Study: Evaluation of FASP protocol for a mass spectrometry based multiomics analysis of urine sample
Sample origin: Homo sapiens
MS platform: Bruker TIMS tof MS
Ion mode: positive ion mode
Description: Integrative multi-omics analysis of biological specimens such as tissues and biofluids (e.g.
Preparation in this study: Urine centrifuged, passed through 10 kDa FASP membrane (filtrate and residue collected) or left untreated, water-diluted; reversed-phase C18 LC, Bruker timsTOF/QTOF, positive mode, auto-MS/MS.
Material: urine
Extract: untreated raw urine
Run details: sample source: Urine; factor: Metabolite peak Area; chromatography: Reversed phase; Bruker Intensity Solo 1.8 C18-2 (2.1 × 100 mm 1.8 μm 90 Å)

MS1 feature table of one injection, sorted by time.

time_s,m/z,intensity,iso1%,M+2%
45,184.958,4.8e3,18,-
45,183.961,4.5e3,-,-
45,276.979,4.5e3,-,-
45,259.011,4.2e3,-,-
45,346.903,3.3e3,-,-
45,290.983,3.3e3,22,36
45,388.924,3.0e3,24,-
45,262.028,3.0e3,-,-
45,303.073,2.8e3,-,-
45,428.892,2.7e3,42,-
45,364.914,2.4e3,-,-
45,263.024,2.4e3,-,-
45,230.886,2.2e3,-,-
45,348.937,2.2e3,-,-
45,59.048,2.2e3,-,-
45,540.873,2.1e3,-,-
45,296.938,2.0e3,-,-
45,301.033,2.0e3,-,-
45,216.947,8.2e3,23,18
45,474.826,6.4e3,10,-
45,556.850,5.8e3,49,53
45,427.895,3.9e3,-,-
45,588.805,3.9e3,29,26
45,277.004,3.8e3,30,21
45,218.907,3.8e3,-,-
45,87.992,2.8e3,-,-
45,362.880,2.7e3,-,-
45,250.935,2.6e3,-,-
45,81.017,2.5e3,-,-
45,374.935,2.4e3,29,24
45,88.989,2.3e3,-,-
45,274.970,2.3e3,-,-
45,301.057,2.3e3,-,-
45,372.948,2.2e3,-,-
45,200.970,2.1e3,-,-
45,330.926,2.0e3,-,-
45,476.860,1.9e3,-,-
45,670.827,1.8e3,62,62
45,686.805,1.8e3,-,-
46,83.020,8.5e3,-,-
46,310.978,2.5e3,-,-
46,98.994,2.3e3,-,-
47,380.899,2.0e3,-,-
47,404.900,1.9e3,-,-
47,464.865,4.1e3,24,-
47,250.946,2.9e3,-,-
47,510.855,1.9e3,-,-
47,594.820,1.9e3,35,-
48,266.923,6.7e3,20,21
48,318.933,5.3e3,-,-
48,532.851,3.7e3,31,30
48,319.934,2.0e3,-,-
48,646.828,2.0e3,-,-
48,662.806,1.9e3,42,-
48,273.942,1.9e3,-,-
48,402.896,9.0e3,26,-
48,282.900,7.5e3,-,-
48,600.838,3.8e3,40,31
48,396.879,3.7e3,26,-
48,366.860,3.6e3,-,-
48,548.826,3.1e3,-,-
48,480.841,3.0e3,-,-
48,668.823,2.9e3,36,-
48,684.799,2.9e3,32,-
48,412.856,2.2e3,-,-
48,714.815,1.8e3,60,58
48,284.934,1.8e3,-,-
48,730.791,1.7e3,52,64
49,220.931,9.5e3,-,-
49,434.846,7.1e3,14,28
49,470.882,6.3e3,22,33
49,518.807,4.3e3,-,-
49,616.813,3.9e3,-,-
49,204.954,3.8e3,-,-
49,538.868,3.1e3,32,-
49,386.920,2.4e3,35,-
49,516.874,2.4e3,31,-
49,420.892,2.4e3,-,-
49,752.785,2.1e3,59,-
49,736.810,2.1e3,48,45
49,308.884,2.0e3,-,-
49,742.827,1.8e3,-,-
49,700.772,1.8e3,-,-
49,502.832,9.5e3,15,19
49,372.876,8.0e3,10,25
49,356.902,6.3e3,18,16
49,554.844,5.4e3,24,-
49,408.913,4.9e3,-,-
49,622.830,4.3e3,25,29
49,638.805,3.8e3,20,36
49,706.791,3.7e3,-,-
49,690.816,3.4e3,37,35
49,606.855,2.7e3,-,-
49,758.802,2.5e3,43,34
49,674.841,2.5e3,32,41
49,842.763,2.1e3,41,54
49,632.788,2.0e3,-,-
49,826.787,1.9e3,46,-
49,820.770,1.9e3,-,-
49,790.752,1.7e3,-,-
50,236.902,8.6e3,15,26
50,378.894,7.4e3,-,-
50,336.839,7.2e3,-,-
50,508.850,5.6e3,-,-
50,576.836,4.4e3,-,-
50,570.818,4.1e3,19,-
50,492.875,4.0e3,-,-
50,524.824,4.0e3,-,-
50,644.822,4.0e3,16,-
50,560.861,3.4e3,-,-
50,340.927,3.3e3,-,-
50,472.811,3.2e3,-,-
50,592.810,3.1e3,-,-
50,628.847,3.1e3,-,-
50,712.808,2.9e3,25,-
50,696.834,2.7e3,-,-
50,660.797,2.6e3,-,-
50,774.778,2.5e3,42,-
50,728.783,2.3e3,44,-
50,252.878,2.1e3,-,-
50,530.842,1.9e3,-,-
50,514.867,1.8e3,-,-
50,796.768,1.8e3,-,-
50,586.793,1.8e3,-,-
50,654.779,1.7e3,-,-
51,394.869,7.6e3,-,-
51,446.881,5.9e3,-,-
51,462.855,5.5e3,-,-
51,388.850,4.5e3,-,-
51,362.921,4.1e3,-,-
51,326.882,3.2e3,-,-
51,410.842,3.1e3,-,-
51,430.908,2.9e3,-,-
51,310.908,2.4e3,-,-
51,582.854,1.8e3,-,-
51,598.827,1.8e3,-,-
51,190.909,7.2e3,-,-
51,174.935,6.1e3,-,-
51,158.962,3.3e3,-,-
51,478.829,2.7e3,-,-
51,718.764,2.2e3,-,-
51,644.761,2.2e3,-,-
51,802.724,2.0e3,-,-
51,672.768,1.9e3,-,-
51,290.842,1.8e3,-,-
51,530.781,1.8e3,-,-
51,734.737,1.8e3,-,-
51,696.771,1.8e3,-,-
51,476.837,1.7e3,-,-
51,634.803,1.7e3,-,-
52,316.864,9.0e3,-,-
52,40.961,6.3e3,-,-
52,362.858,5.5e3,-,-
52,378.834,5.3e3,-,-
52,124.921,4.2e3,-,-
52,106.949,4.1e3,-,-
52,430.844,3.9e3,-,-
52,514.805,3.8e3,-,-
52,384.850,3.7e3,-,-
52,446.819,3.6e3,-,-
52,582.792,3.0e3,-,-
52,400.824,3.0e3,-,-
52,394.807,3.0e3,-,-
52,650.778,2.7e3,-,-
52,498.830,2.6e3,-,-
52,452.837,2.4e3,-,-
52,598.767,2.2e3,-,-
52,206.883,2.2e3,-,-
52,712.746,2.2e3,-,-
52,462.794,2.2e3,30,-
52,424.827,2.1e3,-,-
52,666.752,2.1e3,-,-
52,520.823,2.1e3,-,-
52,346.882,2.0e3,-,-
52,342.856,2.0e3,-,-
52,566.817,1.9e3,-,-
52,604.783,1.9e3,-,-
52,484.785,1.9e3,-,-
52,130.084,1.8e3,-,-
52,332.838,7.0e3,-,-
52,203.220,3.5e3,-,-
52,300.891,3.3e3,-,-
52,468.811,3.2e3,-,-
52,536.796,3.1e3,-,-
52,226.887,2.9e3,-,-
52,348.812,2.6e3,-,-
52,326.822,1.9e3,-,-
53,266.838,7.7e3,-,-
53,60.080,3.9e3,-,-
53,84.080,3.1e3,-,-
53,205.152,2.4e3,-,-
53,250.864,7.7e3,-,-
53,211.139,7.4e3,-,-
53,216.919,6.0e3,-,-
53,234.890,4.3e3,-,-
53,152.066,4.2e3,-,-
53,294.862,4.1e3,-,-
53,227.112,3.9e3,-,-
53,278.888,3.7e3,-,-
53,310.836,2.9e3,-,-
